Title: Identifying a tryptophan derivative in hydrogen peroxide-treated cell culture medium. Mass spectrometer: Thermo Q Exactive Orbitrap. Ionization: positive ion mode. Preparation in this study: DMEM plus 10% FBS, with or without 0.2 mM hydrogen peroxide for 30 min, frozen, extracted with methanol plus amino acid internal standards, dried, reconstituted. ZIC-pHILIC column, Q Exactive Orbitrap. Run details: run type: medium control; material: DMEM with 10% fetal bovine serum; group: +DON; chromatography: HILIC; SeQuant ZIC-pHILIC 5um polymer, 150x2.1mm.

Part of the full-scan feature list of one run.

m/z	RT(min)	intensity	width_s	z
483.6454	2.56	1.1e5	9	-
412.3043	2.56	9.7e4	10	-
405.5230	2.56	9.0e4	11	-
405.2722	2.56	8.7e4	9	-
427.2629	2.56	8.5e4	11	-
433.7802	2.56	8.4e4	13	2
446.3038	2.56	6.6e4	7	-
68.7999	2.56	5.3e4	6	-
294.8601	2.58	3.8e5	14	3
566.5493	2.58	2.9e5	17	1
702.2123	2.58	2.8e5	12	1
389.2523	2.58	2.8e5	13	3
663.4521	2.58	2.6e5	15	1
720.5897	2.58	2.2e5	24	1
638.3355	2.58	1.9e5	13	1
445.6345	2.58	1.9e5	13	3
263.6836	2.58	1.6e5	19	-
776.2310	2.58	1.6e5	8	1
487.2960	2.58	1.6e5	12	-
568.4919	2.58	1.5e5	16	-
434.7788	2.58	1.5e5	15	-
682.3613	2.58	1.4e5	11	-
510.4867	2.58	1.4e5	12	-
568.4560	2.58	1.4e5	15	-
730.5728	2.58	1.3e5	14	-
384.5806	2.58	1.0e5	15	-
292.1915	2.58	1.0e5	13	-
263.9344	2.58	1.0e5	10	-
376.3120	2.58	9.7e4	17	-
267.7839	2.58	8.4e4	13	-
612.5548	2.58	7.0e4	9	-
670.3073	2.58	6.3e4	6	-
267.9845	2.58	6.1e4	7	-
646.6119	2.58	6.1e4	9	-
642.4351	2.58	5.1e4	7	-
820.6403	2.61	4.1e5	22	1
750.5416	2.61	3.7e5	21	1
506.2525	2.61	3.3e5	15	1
441.7865	2.61	3.2e5	17	2
752.5578	2.61	2.9e5	23	1
540.4611	2.61	2.7e5	12	1
768.5525	2.61	2.6e5	25	1
813.6822	2.61	2.6e5	32	1
834.5979	2.61	2.4e5	18	-
628.1941	2.61	2.3e5	10	-
836.6150	2.61	2.2e5	24	-
540.4247	2.61	2.1e5	15	-
832.5829	2.61	1.8e5	16	1
742.5730	2.61	1.8e5	24	1
290.1882	2.61	1.8e5	12	-
720.5529	2.61	1.8e5	18	1
388.4805	2.61	1.7e5	12	-
758.2202	2.61	1.7e5	14	1
544.3669	2.61	1.7e5	15	-
272.6872	2.61	1.6e5	20	-
355.2256	2.61	1.6e5	13	-
692.5582	2.61	1.5e5	16	-
496.3771	2.61	1.5e5	18	1
468.4401	2.61	1.5e5	12	-
772.5836	2.61	1.4e5	20	1
350.2054	2.61	1.4e5	18	-
419.3143	2.61	1.3e5	19	-
526.3598	2.61	1.2e5	10	-
270.1950	2.61	1.2e5	10	-
554.1750	2.61	1.2e5	10	-
796.5821	2.61	1.1e5	12	-
754.5731	2.61	1.1e5	16	-
728.5576	2.61	1.1e5	19	-
479.4195	2.61	1.0e5	9	-
820.6183	2.61	1.0e5	10	-
780.5871	2.61	9.9e4	16	-
793.6132	2.61	9.5e4	14	-
800.6508	2.61	8.8e4	10	-
460.2922	2.61	8.5e4	9	-
355.3824	2.61	8.4e4	7	-
838.6290	2.61	8.2e4	8	-
738.5419	2.61	7.7e4	9	-
444.4036	2.61	7.5e4	9	-
528.4248	2.61	6.8e4	10	-
730.5366	2.64	4.0e5	22	-
409.3778	2.64	3.3e5	16	-
440.4084	2.64	3.3e5	19	1
257.1843	2.64	2.7e5	21	-
704.5213	2.64	2.5e5	24	1
756.5519	2.64	2.4e5	22	1
451.3881	2.64	2.4e5	18	-
764.5574	2.64	2.1e5	20	1
718.5373	2.64	2.0e5	22	-
83.0497	2.64	1.9e5	30	-
94.9201	2.64	1.9e5	11	-
489.2259	2.64	1.7e5	16	-
690.5415	2.64	1.5e5	22	-
260.6873	2.64	1.4e5	10	-
357.2136	2.64	1.3e5	10	-
465.4402	2.64	1.3e5	16	-
818.6028	2.64	1.2e5	16	-
334.9794	2.64	1.1e5	10	-
868.6399	2.64	1.1e5	14	-
480.3358	2.64	9.8e4	9	-
748.5257	2.64	9.8e4	15	-
